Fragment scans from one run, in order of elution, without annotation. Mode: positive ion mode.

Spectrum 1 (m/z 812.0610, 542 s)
peak_mz	abundance
87.0433	48
117.0906	14
157.1235	10
276.2327	11
791.5311	23
792.0324	21
792.5378	12
809.5890	17
810.0789	19
812.0558	100

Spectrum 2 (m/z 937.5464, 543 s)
peak_mz	abundance
251.1227	4
751.3640	3
779.4090	5
807.4130	9
881.4873	7
882.4753	4
934.6656	3
935.5369	31
935.6179	4
937.5531	100

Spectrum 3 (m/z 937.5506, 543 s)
peak_mz	abundance
619.4304	2
677.2761	2
779.4178	2
807.4112	5
808.4039	2
881.4974	7
935.3542	2
935.5341	19
935.6314	3
937.5477	100

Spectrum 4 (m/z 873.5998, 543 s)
peak_mz	abundance
461.2324	8
533.2538	29
534.2568	13
592.2693	26
593.2764	64
594.2798	21
870.5654	8
871.1229	12
871.5737	93
873.6047	100

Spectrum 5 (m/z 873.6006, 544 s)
peak_mz	abundance
460.2253	9
533.2574	33
534.2578	19
592.2648	14
593.2763	43
594.2777	18
595.2852	8
871.1213	16
871.5713	68
873.6004	100

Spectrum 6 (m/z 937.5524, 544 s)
peak_mz	abundance
677.2776	3
751.3536	6
765.5630	4
779.4130	4
807.4106	13
808.4178	5
881.4772	5
933.6178	4
935.5315	15
937.5501	100

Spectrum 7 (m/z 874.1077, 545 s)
peak_mz	abundance
533.2542	25
534.2582	10
592.2689	15
593.2751	39
594.2820	15
871.1281	18
871.5744	46
872.1306	11
872.5788	44
874.1038	100

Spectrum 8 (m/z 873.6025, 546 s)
peak_mz	abundance
175.1324	4
460.2305	4
533.2548	14
534.2570	6
592.2650	9
593.2744	29
594.2785	10
871.1259	15
871.5737	41
873.6023	100

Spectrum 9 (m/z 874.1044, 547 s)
peak_mz	abundance
533.2524	13
534.2574	4
592.2650	6
593.2748	16
594.2761	6
871.1281	20
871.5712	44
872.1278	11
872.5800	35
874.1055	100

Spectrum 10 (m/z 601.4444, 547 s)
peak_mz	abundance
87.0426	2
101.0711	2
315.1560	3
317.1718	81
318.1755	19
319.1786	3
586.5236	2
598.4697	4
599.4327	16
601.4429	100

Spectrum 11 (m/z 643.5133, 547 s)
peak_mz	abundance
237.2214	3
294.2451	5
361.2004	4
536.4681	3
623.5187	3
640.4138	4
640.4527	3
641.4622	4
641.5036	7
643.5131	100

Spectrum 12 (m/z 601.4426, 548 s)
peak_mz	abundance
315.1513	4
317.1728	100
318.1771	27
319.1915	7
411.3618	32
412.3697	11
413.3710	5
598.4456	6
599.4305	11
601.4430	92

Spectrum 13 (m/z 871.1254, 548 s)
peak_mz	abundance
117.0924	31
175.1333	16
447.2844	15
460.2292	17
533.2563	73
534.2598	24
592.2675	25
593.2758	100
594.2810	37
871.1249	68

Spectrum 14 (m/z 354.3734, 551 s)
peak_mz	abundance
79.0537	3
88.0757	5
102.9029	3
161.0731	3
175.1313	3
181.1658	3
242.2608	3
315.9523	4
317.1725	3
354.3766	100

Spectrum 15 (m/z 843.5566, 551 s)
peak_mz	abundance
87.0442	19
203.1292	3
527.4091	3
820.5517	10
821.0607	5
840.9252	3
841.0800	27
841.5214	4
841.5807	22
843.5588	100

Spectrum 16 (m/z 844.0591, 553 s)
peak_mz	abundance
87.0428	12
527.4077	5
820.5475	12
821.0630	9
821.5538	4
841.0778	26
841.5782	37
841.9128	7
842.0885	17
844.0603	100

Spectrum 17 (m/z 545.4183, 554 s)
peak_mz	abundance
173.1318	3
231.1143	4
233.1174	51
261.1434	11
263.1720	4
337.1039	3
529.1558	3
543.3095	4
543.4049	7
545.4158	100

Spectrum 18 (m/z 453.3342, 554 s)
peak_mz	abundance
113.1341	4
187.0090	7
187.0368	71
205.0456	6
233.1486	4
242.1546	4
433.0475	4
451.2248	8
451.4053	5
453.3361	100

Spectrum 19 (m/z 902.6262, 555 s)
peak_mz	abundance
117.0921	8
175.1332	11
179.0747	5
734.5301	7
899.1604	5
899.6812	19
900.1395	13
900.3154	6
900.6526	16
902.6290	100

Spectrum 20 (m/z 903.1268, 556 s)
peak_mz	abundance
117.0920	7
175.1350	4
233.1743	4
505.3357	3
899.6594	9
900.1459	21
900.6438	19
901.1469	18
901.6245	20
903.1276	100

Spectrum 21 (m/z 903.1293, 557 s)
peak_mz	abundance
117.0887	3
175.1328	4
273.1861	4
899.6166	6
899.6574	4
900.1437	25
900.6527	20
901.1450	16
901.6144	22
903.1253	100

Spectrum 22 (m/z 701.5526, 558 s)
peak_mz	abundance
101.0717	3
117.0920	2
261.1065	2
698.4761	4
698.5949	2
698.9595	6
699.4828	9
699.5420	4
699.6041	2
701.5537	100

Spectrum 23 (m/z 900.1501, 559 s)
peak_mz	abundance
117.0921	46
175.1358	19
447.2953	17
505.3289	15
563.3840	17
679.4688	23
737.5007	19
795.5507	18
897.6653	26
900.1502	100

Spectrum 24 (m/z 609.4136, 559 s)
peak_mz	abundance
81.0302	6
117.0920	12
215.1454	8
248.1696	7
363.9167	6
563.3812	6
606.4407	7
606.4754	6
607.4731	7
609.4142	100

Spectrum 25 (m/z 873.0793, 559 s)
peak_mz	abundance
87.0430	14
533.2542	10
593.2766	19
594.2743	9
710.6663	12
711.6653	8
870.1017	29
870.6013	26
871.1064	14
873.0801	100

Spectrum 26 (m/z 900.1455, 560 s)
peak_mz	abundance
117.0910	20
175.1340	16
389.2537	17
447.2914	20
505.3354	19
737.5090	12
853.5892	12
897.6581	27
898.1661	19
900.1533	100

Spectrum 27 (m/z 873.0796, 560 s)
peak_mz	abundance
87.0440	17
533.2537	8
593.2776	14
710.6644	7
849.5753	8
870.0973	26
870.5981	31
871.1018	15
871.5742	30
873.0806	100

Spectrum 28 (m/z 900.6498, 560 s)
peak_mz	abundance
117.0913	23
175.1326	14
505.3353	17
563.3713	16
621.4177	14
679.4638	15
737.5073	22
795.5526	13
897.6721	15
900.6499	100

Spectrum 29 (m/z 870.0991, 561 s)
peak_mz	abundance
87.0444	34
533.2524	38
593.2759	49
594.2768	25
710.6682	26
849.5779	39
850.0833	23
867.6265	22
868.1293	20
870.0992	100

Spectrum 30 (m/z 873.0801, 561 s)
peak_mz	abundance
87.0437	11
533.2548	10
592.2701	9
593.2738	14
594.2835	7
850.0762	9
870.0990	24
870.6051	34
871.1072	19
873.0797	100

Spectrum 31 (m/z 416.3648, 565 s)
peak_mz	abundance
123.0804	1
150.0670	6
151.0753	46
152.0801	7
153.0822	1
163.0743	1
177.0912	4
191.1064	8
205.1236	3
416.3653	100

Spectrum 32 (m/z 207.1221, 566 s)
peak_mz	abundance
83.0616	13
84.0447	5
84.0623	3
124.0876	19
125.0774	3
148.0887	24
149.1299	3
165.1143	100
166.0973	28
207.1229	99

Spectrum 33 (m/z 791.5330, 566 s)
peak_mz	abundance
115.0767	12
157.1216	26
206.1389	13
227.2009	10
479.3703	10
768.5205	12
788.5672	13
789.0441	19
789.5612	31
791.5315	100

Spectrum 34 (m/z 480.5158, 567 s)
peak_mz	abundance
87.0415	3
88.0778	3
149.1339	3
166.0982	3
213.0812	5
242.2842	3
256.2644	4
462.4545	3
477.4275	3
480.5116	100

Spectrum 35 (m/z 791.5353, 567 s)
peak_mz	abundance
99.0831	9
157.1215	17
175.1331	14
206.1399	14
337.1070	12
479.3661	19
787.5998	8
789.0603	16
789.5604	36
791.5308	100

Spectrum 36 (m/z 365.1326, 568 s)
peak_mz	abundance
81.0707	1
87.0455	1
99.1171	1
126.0545	1
149.0094	2
167.1044	1
206.8241	1
217.1953	1
363.2091	1
365.1365	100

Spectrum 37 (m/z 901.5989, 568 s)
peak_mz	abundance
87.0441	13
115.0763	7
878.6052	8
879.0900	9
879.6055	9
897.6696	7
898.6404	7
899.1149	24
899.6271	29
901.6000	100

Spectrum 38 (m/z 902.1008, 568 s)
peak_mz	abundance
87.0432	18
99.0796	4
117.0926	5
878.5933	11
879.0948	8
898.6470	4
899.1290	30
899.6255	31
900.1288	18
902.0997	100

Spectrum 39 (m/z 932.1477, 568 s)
peak_mz	abundance
115.0784	3
117.0934	5
175.1347	7
853.5850	3
928.6464	7
929.1710	18
929.6646	21
930.1804	9
930.6440	24
932.1512	100

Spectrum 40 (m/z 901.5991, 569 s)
peak_mz	abundance
87.0429	15
200.1223	3
203.1272	4
878.6024	6
879.1019	8
879.5923	9
880.0972	3
899.1161	22
899.6240	31
901.5980	100

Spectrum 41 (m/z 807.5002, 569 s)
peak_mz	abundance
157.1209	4
269.1373	5
337.1041	33
381.2613	13
493.3866	100
494.3892	35
804.0861	6
804.5975	4
805.5292	8
805.5846	5

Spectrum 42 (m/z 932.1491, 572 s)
peak_mz	abundance
117.0926	3
447.2956	2
563.3796	2
928.1641	3
928.6685	3
929.1678	20
929.6711	19
930.1746	12
930.6467	11
932.1490	100

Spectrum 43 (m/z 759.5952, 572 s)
peak_mz	abundance
101.0714	2
438.2901	2
467.8092	2
496.3342	3
505.3468	2
756.4963	6
756.9930	5
757.5178	5
757.5803	24
759.5968	100

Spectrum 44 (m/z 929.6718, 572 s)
peak_mz	abundance
87.0433	18
117.0906	39
389.2607	17
505.3364	15
563.3762	18
621.4212	32
679.4569	35
737.5027	21
795.5438	18
929.6716	100

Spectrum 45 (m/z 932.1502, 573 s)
peak_mz	abundance
117.0909	2
175.1345	2
447.3037	2
621.4153	2
679.4608	2
928.6572	3
929.1719	17
929.6697	20
930.1750	13
932.1508	100

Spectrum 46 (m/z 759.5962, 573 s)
peak_mz	abundance
101.0727	3
215.1479	2
467.8054	2
525.3542	2
756.5019	4
757.0013	4
757.5151	5
757.5811	15
758.0134	3
759.5970	100

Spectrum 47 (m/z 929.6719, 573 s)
peak_mz	abundance
117.0922	15
175.1343	21
447.3005	20
505.3377	24
679.4611	20
737.5012	19
795.5425	15
853.5956	16
927.1921	20
929.6627	100

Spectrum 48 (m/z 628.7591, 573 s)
peak_mz	abundance
117.0903	6
186.1277	6
244.1642	6
247.8288	9
317.1747	31
318.1780	8
621.4224	7
625.5009	20
626.5049	21
628.7626	100

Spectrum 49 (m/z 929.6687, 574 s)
peak_mz	abundance
101.0949	12
175.1354	17
389.2532	12
447.2968	17
563.3763	18
621.4197	18
679.4617	18
737.4971	30
795.5455	14
929.6707	100

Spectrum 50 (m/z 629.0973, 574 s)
peak_mz	abundance
117.0929	9
186.1207	5
317.1736	30
318.1795	5
412.3725	4
447.2943	4
625.5031	25
626.5040	18
627.4837	9
629.0947	100

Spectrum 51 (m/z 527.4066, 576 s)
peak_mz	abundance
215.1049	8
238.2591	6
243.1269	8
250.2543	16
264.2680	29
265.2720	16
506.4865	33
507.5049	16
524.4098	7
527.4076	100

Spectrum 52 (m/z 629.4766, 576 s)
peak_mz	abundance
117.0902	10
175.1336	9
186.1255	16
267.1765	8
317.1716	89
318.1734	22
625.5007	8
626.5006	35
627.4994	25
629.4747	100

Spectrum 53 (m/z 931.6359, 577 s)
peak_mz	abundance
87.0435	6
679.4649	3
795.5497	2
853.5887	3
908.1141	3
928.1448	8
928.6415	9
929.1628	14
929.6686	14
931.6445	100

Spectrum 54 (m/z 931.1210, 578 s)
peak_mz	abundance
87.0442	13
117.0907	4
907.6069	8
908.1148	7
908.6287	4
927.6053	5
928.1387	21
928.6396	28
929.1567	34
931.1215	100

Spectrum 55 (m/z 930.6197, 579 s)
peak_mz	abundance
87.0438	22
795.5524	3
878.5974	4
907.6157	14
908.1089	7
908.6109	6
927.6041	10
928.1403	23
928.6476	26
930.6232	100

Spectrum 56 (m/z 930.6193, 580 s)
peak_mz	abundance
87.0442	11
203.1278	7
907.6157	7
908.1245	6
908.6199	6
926.6512	4
927.6086	10
928.1447	34
928.6448	42
930.6185	100

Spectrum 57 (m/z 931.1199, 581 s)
peak_mz	abundance
87.0439	10
907.6153	7
908.1334	4
908.6197	3
927.6070	5
927.6658	3
928.1387	28
928.6455	29
929.1486	23
931.1208	100

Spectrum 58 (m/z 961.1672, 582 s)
peak_mz	abundance
175.1346	3
679.4590	4
853.5844	4
957.1686	3
957.6873	4
958.1816	18
958.6978	15
959.1969	11
959.6603	23
961.1672	100

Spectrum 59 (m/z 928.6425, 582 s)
peak_mz	abundance
87.0437	51
117.0904	11
203.1316	13
475.2870	12
907.6148	31
908.1124	36
909.1266	13
925.6752	25
926.1683	12
928.6437	100

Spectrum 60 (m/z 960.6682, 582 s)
peak_mz	abundance
117.0926	4
233.1727	2
563.3704	3
795.5428	4
911.6228	3
957.2029	3
957.6854	4
958.1907	18
958.6890	22
960.6672	100

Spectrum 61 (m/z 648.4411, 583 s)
peak_mz	abundance
117.0908	8
233.1744	5
267.1741	6
337.1074	41
338.0995	7
563.3712	5
608.4136	10
621.4185	5
645.4962	7
648.4415	100

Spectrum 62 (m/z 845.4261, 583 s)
peak_mz	abundance
677.5087	100
678.5193	50
679.5156	17
681.5450	13
841.5842	50
841.9166	89
842.2500	62
842.5851	43
842.9176	18
843.5510	27

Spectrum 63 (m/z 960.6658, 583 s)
peak_mz	abundance
117.0914	3
233.1742	2
505.3362	2
679.4547	2
737.5212	2
957.1915	2
957.6642	4
958.1913	20
958.6924	22
960.6651	100

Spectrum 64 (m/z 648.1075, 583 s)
peak_mz	abundance
101.0700	9
175.1300	6
305.8736	5
337.1067	23
338.1113	6
505.3338	5
603.4012	5
645.5034	5
646.4536	9
648.1083	100

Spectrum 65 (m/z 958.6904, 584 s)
peak_mz	abundance
117.0901	25
175.1325	17
447.2997	15
621.4135	23
622.4174	19
679.4724	14
795.5438	18
955.7029	23
956.2198	17
958.6885	100

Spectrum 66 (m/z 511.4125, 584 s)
peak_mz	abundance
142.9380	6
144.0816	2
227.1411	13
228.1451	2
253.2652	1
254.2508	3
282.2773	2
299.3051	2
509.5041	2
511.4124	100

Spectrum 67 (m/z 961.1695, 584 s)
peak_mz	abundance
117.0902	3
505.3379	2
621.4219	2
737.5082	3
957.6943	3
958.1922	13
958.6974	16
959.1940	7
959.6575	12
961.1669	100

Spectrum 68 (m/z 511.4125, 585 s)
peak_mz	abundance
142.9379	5
227.1410	13
228.1473	1
251.7225	1
254.2437	1
282.2790	1
299.3058	1
310.3087	1
509.5063	2
511.4130	100

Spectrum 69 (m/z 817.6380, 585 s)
peak_mz	abundance
653.5095	5
813.6087	3
813.6740	3
814.5513	11
814.6122	5
815.0361	10
815.5622	14
815.9040	2
816.0559	10
817.6372	100

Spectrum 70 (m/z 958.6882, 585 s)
peak_mz	abundance
563.3798	21
621.4223	16
679.4607	16
737.5000	34
795.5449	23
854.5810	13
936.6442	14
956.2181	20
957.1805	16
958.6908	100

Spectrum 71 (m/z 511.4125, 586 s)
peak_mz	abundance
142.9374	11
147.1198	2
227.1418	16
228.1432	5
282.2803	6
299.3018	3
475.4550	2
509.3803	2
509.5014	7
511.4124	100

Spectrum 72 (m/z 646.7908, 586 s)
peak_mz	abundance
117.0919	88
175.1311	94
233.1748	65
247.8310	50
267.1801	90
337.1050	86
359.2192	87
621.4229	71
643.4879	100
644.5014	51

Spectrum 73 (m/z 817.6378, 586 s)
peak_mz	abundance
653.5078	5
654.5161	4
813.6094	4
814.5333	26
814.5952	7
815.0412	13
815.5538	13
815.6929	4
816.0738	8
817.6375	100

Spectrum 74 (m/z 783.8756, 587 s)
peak_mz	abundance
87.0432	8
447.2941	5
496.3300	6
554.3668	6
563.3782	7
781.5469	7
781.5980	8
781.8824	20
782.2227	17
783.8773	100

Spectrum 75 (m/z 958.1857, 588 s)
peak_mz	abundance
87.0448	10
175.1322	10
679.4614	11
737.5049	11
795.5503	11
911.6233	12
936.6519	9
955.1895	9
955.7101	9
958.1909	100

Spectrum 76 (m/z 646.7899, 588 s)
peak_mz	abundance
117.0918	65
215.1462	44
337.1049	100
380.2486	40
389.2519	43
409.2678	40
447.2977	49
505.3383	49
643.4927	60
644.4978	49

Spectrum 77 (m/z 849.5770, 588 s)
peak_mz	abundance
117.0925	8
677.5152	20
678.5143	9
679.5197	32
680.5276	10
808.0033	21
827.0814	13
847.0886	26
847.5971	14
849.5770	100

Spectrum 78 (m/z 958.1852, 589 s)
peak_mz	abundance
87.0435	18
175.1337	12
447.2891	14
563.3804	20
679.4635	12
795.5452	19
853.5918	17
936.6359	17
955.6895	17
958.1858	100

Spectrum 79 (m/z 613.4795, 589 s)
peak_mz	abundance
301.1822	47
302.1781	17
305.1696	17
329.2065	24
330.2543	15
333.2044	25
610.4880	27
611.3905	29
611.4576	28
613.4726	100

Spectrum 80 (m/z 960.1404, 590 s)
peak_mz	abundance
87.0443	6
175.1297	5
563.3799	5
737.5048	5
936.6354	7
937.1509	9
957.1655	15
957.6652	13
958.1878	25
960.1409	100

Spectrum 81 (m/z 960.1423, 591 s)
peak_mz	abundance
87.0425	5
117.0925	4
795.5369	6
936.6485	7
937.1484	8
937.6411	5
957.1672	5
957.6711	12
958.1750	15
960.1424	100

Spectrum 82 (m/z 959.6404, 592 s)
peak_mz	abundance
87.0446	5
621.4145	3
679.4576	3
737.5028	3
795.5479	3
936.6332	9
937.1351	7
957.1618	9
957.6668	12
959.6434	100

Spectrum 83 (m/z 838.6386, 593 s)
peak_mz	abundance
383.9316	7
612.9213	7
783.5459	14
783.8678	20
784.1961	8
784.5347	7
835.5814	8
836.5814	9
836.6287	7
838.6324	100

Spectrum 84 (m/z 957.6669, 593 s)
peak_mz	abundance
87.0435	52
117.0907	23
499.3771	13
795.5500	17
908.1121	13
936.6395	43
937.1325	33
937.6398	21
954.6818	20
957.6667	100

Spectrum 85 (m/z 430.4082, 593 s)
peak_mz	abundance
121.0990	8
145.1010	8
165.0894	28
173.1377	15
179.0743	8
244.2115	12
264.2334	8
428.2289	14
428.3053	57
430.4065	100

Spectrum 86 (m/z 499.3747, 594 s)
peak_mz	abundance
87.0432	6
101.0690	3
133.0237	20
134.0641	3
203.1333	3
367.1346	2
431.2155	2
478.3775	3
497.2700	4
499.3734	100

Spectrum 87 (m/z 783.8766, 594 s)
peak_mz	abundance
117.0925	12
255.2312	11
305.8728	7
389.2495	7
438.2873	7
679.4662	8
781.5941	10
781.8909	8
782.2208	18
783.8762	100

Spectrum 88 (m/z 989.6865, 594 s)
peak_mz	abundance
175.1319	7
233.1652	4
273.1899	4
505.3323	3
795.5275	4
986.2006	8
986.6696	6
987.2014	18
987.7126	16
989.6888	100

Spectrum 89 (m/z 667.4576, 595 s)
peak_mz	abundance
117.0927	8
215.1449	7
267.1792	6
282.2779	5
305.8721	8
499.3730	14
665.4744	7
665.5702	12
665.8043	7
667.4600	100

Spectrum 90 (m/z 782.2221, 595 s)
peak_mz	abundance
117.0911	23
255.2329	23
447.2888	22
467.3150	24
496.3361	25
563.3834	22
779.5679	25
780.5821	42
780.6545	26
782.2306	100

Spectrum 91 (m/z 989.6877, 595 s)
peak_mz	abundance
81.0301	3
117.0926	8
233.1772	3
621.4215	3
985.7518	4
986.2084	3
986.7006	6
987.2068	9
987.7043	10
989.6875	100

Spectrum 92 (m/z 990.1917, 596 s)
peak_mz	abundance
87.0436	4
117.0906	4
505.3383	3
796.5423	3
986.7118	6
987.2051	13
987.7091	20
988.2122	11
988.6756	32
990.1895	100

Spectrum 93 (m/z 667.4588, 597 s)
peak_mz	abundance
87.0441	4
117.0907	7
175.1328	4
247.8291	4
302.2077	4
344.9032	4
387.2487	5
499.3738	5
665.5390	7
667.4584	100

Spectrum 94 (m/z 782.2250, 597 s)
peak_mz	abundance
117.0909	38
255.2340	62
496.3264	40
496.8260	42
679.4724	36
737.5027	59
779.5963	47
780.5878	38
780.6487	45
782.2255	100

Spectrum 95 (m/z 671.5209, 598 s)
peak_mz	abundance
387.2498	30
388.2572	9
667.7891	100
668.1244	91
668.4583	45
668.7920	10
669.1320	9
669.4307	23
669.9325	12
671.5211	45

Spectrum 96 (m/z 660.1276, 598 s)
peak_mz	abundance
81.0309	39
117.0913	100
247.8308	49
267.1748	63
302.2070	46
305.8705	39
438.2884	49
657.4427	39
657.5162	47
657.7707	52

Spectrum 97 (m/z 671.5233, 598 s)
peak_mz	abundance
387.2501	24
667.7922	100
668.1249	75
668.4598	49
668.7966	24
669.1285	9
669.4333	7
669.4880	8
669.9178	8
671.5206	28

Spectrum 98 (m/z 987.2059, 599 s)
peak_mz	abundance
87.0443	14
117.0901	18
679.4518	19
737.5191	14
853.5860	14
965.6589	16
966.1619	23
984.7331	14
985.2309	17
987.2167	100

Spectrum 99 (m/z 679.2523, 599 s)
peak_mz	abundance
337.1056	38
338.1071	7
365.1367	100
366.1442	9
367.1490	5
479.3627	4
675.5034	6
676.4427	5
677.4098	35
677.5124	8

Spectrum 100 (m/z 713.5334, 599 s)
peak_mz	abundance
337.1097	5
401.2310	100
402.2356	23
709.5974	5
710.4789	5
710.5516	7
710.6047	5
711.1407	12
711.5537	17
713.5328	83

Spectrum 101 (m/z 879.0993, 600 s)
peak_mz	abundance
81.0314	8
855.5946	14
856.1116	12
875.6750	82
876.1215	20
876.6298	43
876.6833	59
877.1338	12
877.5961	10
879.0975	100

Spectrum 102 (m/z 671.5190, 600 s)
peak_mz	abundance
387.2502	14
667.4545	5
667.7907	100
668.1244	83
668.4583	49
668.7927	17
669.1268	6
669.4456	7
669.9368	4
671.5228	16

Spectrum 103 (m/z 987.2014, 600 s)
peak_mz	abundance
87.0438	42
679.4689	12
737.4979	14
853.5892	13
965.6581	17
966.1475	16
983.7017	15
984.7431	16
985.2490	22
987.2043	100

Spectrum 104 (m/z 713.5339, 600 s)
peak_mz	abundance
317.1760	6
362.2512	6
401.2285	100
402.2363	20
403.2379	10
661.4472	5
709.5805	6
711.1387	11
711.5305	19
713.5331	97

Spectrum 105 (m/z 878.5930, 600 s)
peak_mz	abundance
365.1311	9
855.5897	9
856.0930	15
874.5950	15
875.1035	10
875.6888	60
876.1161	18
876.6139	32
876.6837	43
878.5958	100

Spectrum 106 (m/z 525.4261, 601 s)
peak_mz	abundance
175.1207	11
190.8970	22
214.1602	12
227.1409	43
423.2407	11
522.5938	35
523.3765	13
523.6058	27
523.8274	11
525.4332	100

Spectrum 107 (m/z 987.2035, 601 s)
peak_mz	abundance
87.0441	32
621.4183	16
679.4675	15
737.5039	12
965.6608	16
966.1467	17
983.7144	12
984.1964	12
984.7180	21
987.2038	100

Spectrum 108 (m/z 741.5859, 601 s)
peak_mz	abundance
337.1064	5
417.2423	5
737.4867	7
738.5090	11
738.5849	5
738.6241	6
739.4738	6
739.5315	11
739.5971	13
741.5873	100

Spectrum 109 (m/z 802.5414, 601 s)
peak_mz	abundance
87.0427	38
200.1280	17
257.1727	16
719.5108	13
798.5419	12
798.5844	19
799.6045	49
800.5721	54
800.8857	57
802.5421	100

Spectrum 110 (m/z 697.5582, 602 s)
peak_mz	abundance
411.2524	9
694.4816	8
694.5425	13
694.9795	8
695.2292	13
695.4948	23
695.5386	28
695.7312	8
695.9803	15
697.5616	100

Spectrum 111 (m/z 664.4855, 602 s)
peak_mz	abundance
87.0426	86
117.0926	98
186.1243	100
306.2087	77
409.2707	96
438.2906	78
467.3089	86
505.3336	95
563.3768	73
621.4164	79

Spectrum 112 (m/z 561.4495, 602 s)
peak_mz	abundance
208.0766	8
249.1501	34
310.3077	9
326.9590	6
515.3192	9
516.3154	6
559.3798	100
559.5134	57
559.8644	6
561.4482	66

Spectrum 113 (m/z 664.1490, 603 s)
peak_mz	abundance
87.0436	100
215.1457	59
306.2061	57
389.2537	58
438.2853	78
447.2959	78
505.3400	55
563.3740	53
621.4152	56
661.4499	66

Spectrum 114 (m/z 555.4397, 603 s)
peak_mz	abundance
142.9410	13
243.1400	17
244.1331	9
513.3041	16
552.4476	12
552.6136	9
553.3665	17
553.8456	19
553.8792	23
555.4355	100

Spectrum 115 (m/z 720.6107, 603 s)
peak_mz	abundance
163.1471	12
441.3163	12
497.2575	12
609.3963	15
667.4482	20
667.7889	29
668.1293	16
717.5332	35
718.5184	16
720.6115	100

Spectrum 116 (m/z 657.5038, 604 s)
peak_mz	abundance
81.0328	31
87.0445	27
117.0931	23
186.1271	27
317.1744	52
438.2880	34
447.2896	22
654.5281	55
655.5383	46
657.5088	100

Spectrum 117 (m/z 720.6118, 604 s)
peak_mz	abundance
101.0695	18
117.0958	12
610.4205	12
667.4464	22
667.7923	19
668.1234	13
717.5604	26
718.5009	14
718.5938	14
720.6091	100

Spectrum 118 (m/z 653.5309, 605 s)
peak_mz	abundance
99.0799	8
117.0909	22
137.1061	9
175.1315	8
317.1774	14
337.1067	68
338.1089	23
651.4479	13
651.5095	10
653.5303	100

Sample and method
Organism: Homo sapiens
Acquired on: maXis
Material: feces
Study: Danone fermentation study
Accession: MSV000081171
